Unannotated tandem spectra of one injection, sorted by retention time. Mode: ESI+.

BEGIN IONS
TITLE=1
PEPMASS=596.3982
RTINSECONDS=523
89.0653 3
115.0811 3
117.0964 10
133.0935 4
144.0837 4
175.1370 6
177.1198 3
233.1792 4
313.2024 11
331.2135 6
349.1857 6
350.1897 3
351.2237 3
371.2407 3
389.2496 11
407.2325 5
418.2543 4
447.2925 15
447.7797 3
476.2986 4
505.3334 13
523.3179 3
563.3752 6
564.3799 3
581.3537 4
593.3677 5
593.6985 4
594.0471 3
594.3826 4
596.3942 100
END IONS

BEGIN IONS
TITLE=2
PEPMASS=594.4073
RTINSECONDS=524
89.0659 22
99.0877 19
115.0819 26
117.0964 77
133.0924 28
144.0815 19
166.0953 22
175.1379 76
233.1771 36
313.2035 44
331.2118 34
349.1856 44
350.2000 19
371.2425 41
389.2500 84
390.2574 20
418.2624 26
418.7650 24
447.2903 100
476.2982 20
505.3338 34
523.3083 27
563.3712 45
581.3544 45
591.0447 35
591.3864 24
591.7147 27
591.8803 21
592.3820 25
END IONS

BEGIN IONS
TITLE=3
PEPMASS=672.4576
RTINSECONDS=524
87.0498 5
89.0668 5
115.0805 6
117.0960 11
133.0910 9
157.1280 6
175.1361 7
447.2978 5
615.0872 5
669.0961 8
669.4431 29
669.7724 5
669.9537 20
670.4569 100
END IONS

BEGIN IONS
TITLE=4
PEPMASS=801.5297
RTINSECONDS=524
81.0370 1
99.0855 2
103.0455 3
115.0810 2
117.0961 6
147.0698 3
157.1078 3
157.1267 3
172.0953 2
175.1382 6
176.1430 1
186.1265 3
205.1124 1
215.1506 2
233.1797 3
313.2044 2
331.2141 2
361.1864 2
389.2547 4
419.2289 3
447.2936 4
477.2705 2
505.3374 3
535.3088 3
536.3141 1
563.3770 3
593.3504 3
594.3568 1
621.4099 2
651.3922 3
679.4620 1
709.4343 3
710.4387 1
767.4778 4
768.4862 1
801.5294 100
END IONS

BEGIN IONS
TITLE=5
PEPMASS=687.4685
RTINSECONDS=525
87.0492 47
89.0666 71
99.0857 52
115.0798 47
117.0966 100
133.0900 28
157.1231 50
166.0943 22
175.1375 93
177.1159 50
186.1292 33
233.1797 53
313.2012 28
361.2139 22
389.2523 43
393.2117 31
433.2784 43
447.2974 58
505.3338 41
563.3859 44
565.3594 23
611.3707 21
621.4185 28
629.4269 49
629.7545 55
630.0900 39
665.4482 23
667.4213 24
679.4612 30
681.4507 22
683.4139 21
683.7733 33
684.1068 27
684.4464 45
685.0938 31
685.4536 37
END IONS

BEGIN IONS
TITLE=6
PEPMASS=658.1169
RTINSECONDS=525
87.0493 47
89.0645 50
99.0849 59
115.0804 41
117.0968 100
133.0907 63
157.1276 46
175.1368 57
177.1167 27
233.1769 28
389.2539 52
393.2120 21
405.2460 21
407.2252 20
447.2936 47
463.2968 20
477.3013 33
493.2979 24
505.3294 43
563.3732 32
565.3544 22
600.0755 20
600.3979 26
600.7314 20
621.4211 22
654.4258 27
654.7612 37
655.0906 69
655.4277 53
END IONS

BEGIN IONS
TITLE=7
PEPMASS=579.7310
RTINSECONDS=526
87.0494 29
115.0823 42
117.0960 87
133.0900 50
157.1276 33
175.1367 70
177.1158 26
299.1385 24
305.1566 32
313.2018 46
331.2105 24
363.2029 49
367.2345 23
389.2528 93
396.2423 24
425.7668 22
447.2920 100
454.2853 27
479.2877 29
483.3140 25
505.3322 60
506.3457 24
537.3244 40
563.3774 35
576.7022 23
577.0461 43
END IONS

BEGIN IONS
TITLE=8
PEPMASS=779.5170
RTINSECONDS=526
87.0495 2
99.0863 4
103.0437 3
108.0911 1
115.0794 2
117.0953 8
133.0896 1
137.1124 1
157.1087 4
157.1252 3
175.1383 6
177.1163 1
186.1286 4
215.1491 2
233.1785 5
291.2186 2
313.2045 2
371.2435 2
375.2088 1
389.2532 5
433.2456 3
447.2918 5
491.2877 2
492.2974 1
505.3336 4
549.3241 4
563.3786 3
607.3677 4
621.4145 1
665.4141 3
666.4163 1
679.4577 2
723.4520 3
724.4537 1
737.4996 1
779.5165 100
END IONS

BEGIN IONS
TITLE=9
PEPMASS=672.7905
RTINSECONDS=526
99.0847 7
108.0917 5
117.0959 17
133.0906 8
157.1271 6
166.0946 5
175.1379 12
177.1173 10
186.1288 5
233.1782 10
313.2018 6
331.2116 6
361.2218 5
389.2512 9
393.2095 4
403.2454 4
405.2564 5
433.2747 5
447.2926 14
477.2921 5
505.3289 9
535.3287 6
563.3798 4
564.3597 4
583.3320 5
614.7444 7
615.0817 7
641.3734 5
669.0994 7
669.4420 29
669.7716 7
669.9511 14
670.3704 5
670.4577 100
670.9582 95
END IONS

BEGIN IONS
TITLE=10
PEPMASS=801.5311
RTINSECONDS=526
87.0492 1
99.0863 4
103.0441 3
115.0797 2
117.0968 7
147.0699 1
157.1106 4
159.1421 2
175.1377 5
186.1281 3
205.1094 1
215.1469 2
233.1780 4
313.2014 2
331.2157 1
361.1854 3
371.2433 1
389.2539 3
419.2234 3
447.2943 6
448.2950 1
477.2684 3
505.3330 4
506.3336 1
535.3101 2
563.3768 3
593.3524 3
594.3553 2
621.4169 2
651.3937 3
679.4534 1
709.4370 4
767.4761 3
768.4865 2
799.5311 1
801.5280 100
END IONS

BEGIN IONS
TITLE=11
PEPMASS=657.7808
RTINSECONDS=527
87.0502 25
89.0656 47
99.0854 43
103.0440 18
115.0815 36
117.0973 81
133.0900 100
157.1270 22
175.1380 66
177.1166 28
233.1796 30
375.2312 20
389.2514 29
405.2470 22
421.2416 19
426.2580 19
433.2803 29
447.2944 33
477.3019 23
505.3333 42
507.3145 18
549.3467 19
563.3812 22
565.3577 20
579.3682 23
607.4077 26
621.4154 33
623.3964 19
639.3913 25
654.7561 26
655.0976 42
655.3856 27
655.4234 20
END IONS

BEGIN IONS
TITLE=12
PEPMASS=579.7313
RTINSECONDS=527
87.0465 23
99.0874 27
115.0806 25
117.0972 89
157.1073 19
157.1273 31
175.1387 58
233.1774 21
299.1428 44
305.1618 31
309.1798 23
313.2015 25
331.2079 40
363.2000 46
371.2449 33
389.2508 92
390.2619 23
396.2392 27
421.2438 19
447.2920 100
448.2987 27
454.2895 22
479.2789 28
505.3334 75
506.3398 30
537.3305 30
561.3596 21
563.3746 29
576.3655 42
END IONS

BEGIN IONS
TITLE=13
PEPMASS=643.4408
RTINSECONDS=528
87.0487 37
89.0656 42
99.0872 38
115.0803 26
117.0969 100
133.0904 71
157.1269 41
175.1379 56
177.1165 42
233.1800 27
305.1595 22
313.2013 28
319.1742 26
349.1884 23
371.2442 24
389.2514 27
391.2420 22
393.2112 22
447.2965 61
449.2734 23
463.2922 38
505.3335 29
507.3166 29
521.3337 22
535.3433 28
563.3789 27
609.3837 27
637.4137 26
640.0813 34
640.4183 58
640.7538 53
641.4346 27
END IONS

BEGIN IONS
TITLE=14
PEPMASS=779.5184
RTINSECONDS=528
87.0503 2
99.0851 2
103.0454 2
115.0802 2
117.0967 7
133.0906 1
157.1106 2
157.1256 3
175.1372 6
186.1298 4
233.1791 3
244.1705 1
255.1608 2
313.2032 2
331.2144 2
371.2421 2
375.2022 2
389.2552 4
433.2435 2
433.2794 2
447.2932 5
487.3205 1
491.2862 3
505.3363 4
518.3462 1
549.3243 3
563.3786 3
607.3657 3
621.4186 2
622.4114 2
665.4128 3
666.4208 2
679.4636 2
723.4558 3
724.4540 2
779.5170 100
END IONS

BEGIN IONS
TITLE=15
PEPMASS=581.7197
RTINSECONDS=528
117.0963 17
133.0933 5
173.1011 4
175.1374 8
233.1775 4
299.1431 95
300.1443 10
313.2014 8
331.2072 8
363.2000 9
389.2566 14
390.2563 4
421.2463 6
447.2937 11
454.2873 5
483.3071 5
505.3376 9
506.3390 5
537.3306 6
563.3707 5
580.0483 4
581.7186 100
END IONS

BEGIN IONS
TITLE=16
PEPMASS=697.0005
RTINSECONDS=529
87.0503 19
99.0866 45
115.0801 12
117.0963 87
133.0907 20
157.1119 22
157.1275 39
175.1383 100
186.1295 37
233.1788 54
291.2241 14
313.2013 30
331.2135 22
371.2478 14
389.2520 77
390.2496 12
447.2933 64
448.2976 19
503.3210 11
505.3333 61
506.3379 17
561.3642 12
563.3802 57
564.3743 16
619.4031 11
621.4221 36
674.1057 22
674.4450 19
674.7759 19
679.4611 34
680.4608 15
693.4373 12
693.7909 17
694.4578 16
694.7681 16
695.1031 13
END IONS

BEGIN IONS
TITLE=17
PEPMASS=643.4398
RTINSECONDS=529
87.0493 25
89.0654 33
99.0859 43
117.0967 100
133.0914 66
144.0811 23
157.1256 30
166.0962 23
175.1363 80
177.1197 46
233.1804 22
313.2015 30
371.2434 25
389.2481 39
393.2122 24
403.2542 23
419.2670 24
437.2346 33
447.2934 55
491.3041 19
505.3317 55
521.3329 23
535.3446 25
549.3555 23
563.3765 33
621.4185 38
625.3837 22
640.0827 24
640.4172 33
640.7528 29
641.4318 26
END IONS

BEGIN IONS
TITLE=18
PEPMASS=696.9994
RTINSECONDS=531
87.0505 12
99.0859 20
108.0922 16
115.0814 34
117.0965 100
157.1094 26
157.1283 37
175.1379 71
186.1297 32
215.1480 16
233.1783 43
291.2215 19
313.2026 20
331.2130 26
371.2436 19
389.2533 69
390.2575 14
447.2966 79
448.2964 26
487.3264 11
503.3270 15
505.3362 58
506.3396 17
563.3760 52
564.3806 21
619.4020 17
621.4191 44
622.4199 16
674.7749 11
679.4629 33
680.4664 16
693.4477 31
693.7877 23
694.1279 20
694.7736 11
END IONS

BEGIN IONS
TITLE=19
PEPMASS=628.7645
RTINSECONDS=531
87.0506 44
89.0664 60
99.0870 35
115.0816 58
117.0968 98
133.0910 76
157.1275 42
175.1361 65
177.1175 69
233.1803 69
313.2007 30
331.2111 35
375.2399 34
389.2509 100
393.2108 39
433.2766 47
447.2977 75
449.2832 35
491.3211 34
505.3296 56
535.3422 31
563.3740 61
567.3346 36
607.4056 28
621.4156 36
625.3823 77
625.7366 55
626.4137 43
END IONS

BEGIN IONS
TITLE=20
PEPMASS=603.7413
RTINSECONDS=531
81.0378 13
87.0516 14
99.0864 21
115.0794 22
117.0966 69
133.0924 16
157.1250 12
175.1363 44
177.1167 14
233.1803 22
313.1991 24
319.1361 24
331.2112 18
377.1797 38
389.2513 35
409.2688 20
432.2530 14
447.2942 59
448.3044 13
461.2787 17
490.2930 14
493.2628 23
505.3371 48
506.3456 15
548.3358 18
551.3037 20
563.3826 39
564.3728 12
581.7195 16
600.7341 93
601.0707 100
601.4052 64
601.7316 43
END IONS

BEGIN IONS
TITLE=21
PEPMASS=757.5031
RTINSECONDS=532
87.0498 2
99.0849 2
108.0923 2
115.0804 3
117.0602 3
117.0965 10
137.1127 1
157.1095 4
175.1362 5
186.1276 4
215.1480 2
233.1443 1
233.1783 4
291.2193 1
313.2007 3
331.2122 2
371.2460 2
389.2188 3
389.2547 4
390.2639 1
429.2903 1
438.2905 1
447.2923 6
448.2990 1
487.3233 2
496.3306 1
505.3012 3
505.3360 5
506.3428 1
563.3728 4
564.3784 1
621.3893 3
679.4474 3
728.5071 2
737.4724 4
757.5030 100
END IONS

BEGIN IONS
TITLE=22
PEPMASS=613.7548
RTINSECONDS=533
87.0507 17
89.0651 15
99.0865 14
115.0821 11
117.0966 39
133.0910 43
157.1268 22
166.0934 10
175.1390 21
177.1165 23
186.1277 10
233.1791 14
313.2015 19
331.2154 10
349.1861 12
374.2247 9
389.2520 31
419.2581 11
421.2431 11
433.2771 14
447.2946 28
505.3327 23
551.3486 11
563.3737 15
565.3560 13
581.3538 10
610.7349 24
611.0725 18
611.3896 100
611.8961 48
END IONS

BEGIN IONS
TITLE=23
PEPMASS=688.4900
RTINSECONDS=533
81.0374 16
87.0493 26
89.0658 17
99.0866 26
115.0812 41
117.0965 89
133.0907 45
157.1272 38
175.1380 100
177.1187 17
233.1798 39
313.1997 16
331.2102 29
363.2011 17
371.2428 18
389.2543 48
405.2468 18
425.2662 18
445.2808 16
447.2960 61
448.2986 27
505.3397 68
521.3252 18
551.3452 20
563.3757 43
621.4201 42
622.4186 24
651.4376 18
667.4207 19
679.4634 28
681.4413 18
684.9662 16
685.4643 21
685.7654 16
686.4444 25
686.9650 18
END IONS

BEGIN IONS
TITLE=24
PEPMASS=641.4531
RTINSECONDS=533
87.0500 18
89.0661 17
99.0871 18
117.0971 46
133.0925 28
157.1271 25
175.1368 32
210.1196 15
233.1799 22
313.2052 25
331.2093 15
371.2414 22
389.2530 53
393.2081 17
433.2573 15
437.2354 29
447.2950 49
448.2984 22
462.2878 15
487.3302 19
491.3053 19
495.2847 17
505.3352 33
520.3279 16
549.3412 23
553.3223 23
563.3826 29
607.3937 18
611.3606 20
615.4062 21
615.7410 19
621.4186 23
639.4123 99
639.7499 100
END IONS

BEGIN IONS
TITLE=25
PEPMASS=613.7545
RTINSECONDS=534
87.0501 26
89.0654 37
99.0860 20
115.0818 32
117.0963 75
133.0902 41
175.1372 39
177.1158 25
233.1786 24
313.2007 29
331.2171 18
349.1862 29
355.0731 16
371.2414 16
375.2382 15
389.2518 58
390.2546 18
405.2511 15
407.2261 19
429.2863 19
447.2941 61
448.2943 17
465.2757 20
476.2998 18
477.3050 15
505.3309 38
523.3115 17
535.3358 15
549.3577 14
563.3760 37
581.3547 21
610.3928 15
610.7372 20
611.0641 31
611.3923 100
611.8917 52
END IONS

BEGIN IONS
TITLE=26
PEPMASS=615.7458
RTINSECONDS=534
87.0502 4
89.0650 6
99.0856 4
117.0966 11
133.0919 8
157.1263 7
166.0961 3
175.1379 9
177.1176 4
313.2020 3
331.2080 5
349.1834 8
371.2438 3
389.2459 12
407.2268 4
418.2571 5
447.2902 12
465.2665 4
476.2995 5
487.3269 3
505.3351 14
523.3085 3
563.3737 10
581.3555 7
612.3951 6
612.7155 4
613.0521 5
613.3894 4
613.7121 3
615.7424 100
END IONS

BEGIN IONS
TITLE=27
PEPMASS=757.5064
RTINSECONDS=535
87.0500 3
99.0849 4
108.0917 2
115.0811 5
117.0593 4
117.0953 12
133.0901 2
157.1091 4
157.1263 4
175.1376 7
186.1269 4
215.1510 3
233.1777 5
291.2163 2
313.2030 4
331.2110 3
389.2545 8
390.2525 2
438.2961 2
447.2601 5
447.2930 8
467.3143 4
496.3284 2
503.3201 2
505.3044 3
505.3360 5
563.3447 4
563.3770 4
621.4152 5
622.4209 2
679.4307 4
680.4643 2
729.0145 2
737.4801 5
738.4909 2
757.5032 100
END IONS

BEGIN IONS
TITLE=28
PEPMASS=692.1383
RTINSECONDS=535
87.0504 45
89.0648 29
99.0862 40
115.0795 25
117.0962 100
133.0908 58
157.1275 30
175.1373 71
177.1176 21
197.1196 14
233.1795 31
313.2011 20
333.1910 16
389.2542 33
393.2107 19
447.2962 47
469.2911 14
477.3044 13
493.3027 15
505.3337 24
507.3200 16
563.3827 26
595.3682 15
609.3863 18
621.4147 19
634.4292 14
637.4203 15
679.4626 23
688.4448 18
688.7794 41
689.1123 51
689.4517 25
689.7851 14
END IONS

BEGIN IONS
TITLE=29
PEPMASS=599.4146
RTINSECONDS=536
89.0676 60
99.0840 39
115.0795 36
117.0960 94
133.0908 58
157.1298 24
175.1382 61
177.1165 36
233.1782 32
305.1602 29
313.2006 26
331.2152 36
363.2037 47
371.2375 38
380.2504 27
389.2549 94
390.2545 25
421.2442 23
425.2690 31
447.2964 100
479.2887 40
505.3352 65
506.3390 29
537.3263 27
541.3474 24
563.3771 55
595.3672 68
596.0532 31
596.3879 69
END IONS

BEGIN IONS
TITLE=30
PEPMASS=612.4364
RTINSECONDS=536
89.0653 32
99.0866 36
117.0957 97
133.0905 56
157.1107 22
175.1378 59
177.1166 28
233.1812 23
313.2019 57
331.2065 47
349.1850 40
355.0782 27
371.2443 24
389.2511 84
407.2282 24
418.2599 32
418.7577 22
447.2874 95
447.7784 24
465.2676 34
487.3256 22
505.3340 100
505.8235 26
506.3395 30
523.3119 36
563.3781 81
581.3539 41
586.3869 24
610.0610 63
610.3980 76
610.7414 42
END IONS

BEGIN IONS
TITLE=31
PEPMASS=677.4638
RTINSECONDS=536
87.0504 33
99.0864 25
117.0974 100
133.0912 76
144.0812 25
151.0902 25
157.1283 49
175.1373 78
177.1168 44
233.1775 33
389.2535 33
391.2368 22
405.2487 24
447.2916 42
449.2747 30
463.2848 30
505.3275 37
551.3448 25
563.3785 27
579.3743 27
619.4149 22
637.4097 28
639.3930 25
651.4192 24
653.4093 29
667.4224 34
674.1028 52
674.4424 100
674.7764 38
END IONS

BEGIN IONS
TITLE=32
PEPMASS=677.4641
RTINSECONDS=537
87.0503 43
89.0658 66
99.0870 51
115.0806 56
117.0968 100
133.0901 79
157.1274 37
175.1377 85
177.1164 76
233.1796 34
319.1774 32
393.2114 28
403.2474 33
419.2673 27
435.2617 27
463.2927 31
477.2996 36
505.3257 46
507.3112 30
521.3286 31
563.3730 28
565.3525 27
593.3896 43
595.3668 31
609.3854 28
619.7487 30
623.3993 31
651.4318 36
653.4056 40
673.7668 33
674.1119 50
674.4423 53
674.7739 35
END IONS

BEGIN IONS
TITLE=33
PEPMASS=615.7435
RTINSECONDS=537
87.0499 5
115.0798 4
117.0954 11
133.0902 6
157.1265 4
175.1369 7
233.1780 6
313.2001 7
331.2105 12
349.1856 6
371.2424 6
380.2455 5
389.2511 20
407.2270 5
418.2566 4
447.2934 17
448.2959 7
465.2670 4
505.3311 14
505.8223 5
523.3104 4
534.3441 4
535.3387 4
563.3718 12
564.3894 3
581.3517 5
615.7413 100
END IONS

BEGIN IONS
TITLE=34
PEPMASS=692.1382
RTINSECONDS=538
87.0500 36
89.0662 36
99.0852 36
115.0801 33
117.0965 100
133.0915 57
144.0816 18
157.1259 47
166.0942 19
175.1376 85
177.1183 20
186.1286 22
233.1798 39
313.2000 19
331.2086 18
349.1865 24
389.2489 35
405.2485 17
447.2926 42
448.3009 22
477.3010 23
505.3358 39
551.3433 17
563.3826 36
593.3847 28
621.4167 40
622.4288 17
634.0967 18
634.4304 31
667.4255 17
679.4577 29
688.4445 27
688.7827 56
689.1191 46
689.4527 26
END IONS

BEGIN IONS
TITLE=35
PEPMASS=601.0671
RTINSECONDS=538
87.0504 5
99.0872 3
115.0812 3
117.0961 10
133.0895 4
157.1275 5
175.1388 9
305.1595 4
313.2050 4
331.2101 6
351.2314 4
363.2001 8
371.2460 6
389.2518 14
396.2462 4
425.2722 4
445.2764 3
447.2963 15
448.3011 5
454.2870 6
479.2790 5
483.3070 4
505.3376 12
506.3408 3
512.3301 4
537.3265 5
563.3776 8
595.3661 8
598.3977 4
598.8983 4
599.3934 4
601.0656 100
END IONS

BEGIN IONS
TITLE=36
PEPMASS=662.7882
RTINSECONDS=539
87.0505 37
89.0654 53
99.0857 39
115.0817 47
117.0960 100
133.0901 53
157.1271 45
175.1382 62
177.1164 49
233.1772 27
255.1611 25
305.1597 28
361.2195 24
377.2167 22
389.2511 46
391.2349 23
405.2508 23
419.2651 23
447.2921 41
449.2727 30
477.3087 26
505.3327 26
507.3076 22
535.3470 23
565.3560 23
579.3688 22
595.3632 35
609.3849 24
637.4103 27
639.3939 22
651.4247 25
659.4338 47
659.6959 26
659.7677 60
660.1002 63
660.4432 28
END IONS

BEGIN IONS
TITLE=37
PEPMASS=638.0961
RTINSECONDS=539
87.0499 100
99.0862 30
103.0446 24
115.0813 35
117.0963 74
133.0915 37
157.1278 45
175.1383 70
177.1183 21
233.1807 29
313.1979 21
331.2112 30
371.2469 32
389.2523 38
447.2925 50
448.2982 20
475.2933 19
479.2522 19
493.2909 19
505.2956 21
505.3402 28
563.3745 26
615.4025 33
615.7410 21
616.0687 26
617.4022 37
621.4129 30
634.7435 31
635.0880 80
635.1461 62
635.4207 48
635.7241 24
636.0896 27
636.1445 55
END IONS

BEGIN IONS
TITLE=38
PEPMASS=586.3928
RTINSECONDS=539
99.0844 3
108.0933 4
117.0958 12
133.0911 7
157.1091 5
175.1379 8
177.1165 5
299.1461 12
301.1574 8
313.2044 7
319.1773 3
331.2058 3
345.2067 4
371.2379 5
389.2540 17
403.2511 6
432.2762 4
435.2613 5
447.2927 14
461.2998 4
490.3133 8
493.3020 4
505.3371 11
519.3403 4
551.3359 4
563.3781 7
564.3798 5
583.3782 3
584.3819 7
584.6383 6
586.3913 100
END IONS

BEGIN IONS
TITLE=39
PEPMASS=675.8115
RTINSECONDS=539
87.0499 36
89.0663 43
115.0805 43
117.0957 84
133.0915 74
144.0809 47
157.1263 82
175.1372 100
177.1179 48
233.1771 62
313.2036 22
331.2121 24
389.2535 56
391.2367 23
393.2117 22
410.2644 24
419.2648 23
426.2521 28
433.2720 22
439.2842 27
447.2935 68
491.3123 25
505.3322 58
542.3408 23
549.3532 23
563.3765 40
600.3823 22
621.4160 37
649.7689 23
650.0964 22
655.3889 28
665.4466 27
667.4291 25
673.4366 55
673.7637 47
674.1111 56
END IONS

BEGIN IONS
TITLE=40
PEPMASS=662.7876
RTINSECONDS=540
87.0501 29
89.0653 56
99.0842 39
115.0797 34
117.0956 100
133.0906 62
144.0816 33
157.1271 23
175.1371 69
177.1171 38
233.1788 28
313.1990 22
331.2062 24
333.1908 22
377.2171 33
389.2474 27
405.2512 24
419.2639 31
433.2740 25
447.2946 38
477.3080 22
505.3362 49
535.3442 23
563.3740 34
565.3560 23
593.3831 24
621.4149 31
623.3904 27
637.4222 26
653.4103 23
659.4364 33
659.7611 38
660.0962 40
END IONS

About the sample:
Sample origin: Mus musculus
Acquired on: impact
Preparation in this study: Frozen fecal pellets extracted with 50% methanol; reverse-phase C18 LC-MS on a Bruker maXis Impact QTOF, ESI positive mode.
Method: LC-MS C18 positive ESI, maXis Impact
Latitude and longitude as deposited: 32.84 N, 117.26 W
Infection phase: post
Material: feces
Treatment: uninfected control
Health: healthy
Time: day 17 post-infection
Extract: 50% methanol
Repository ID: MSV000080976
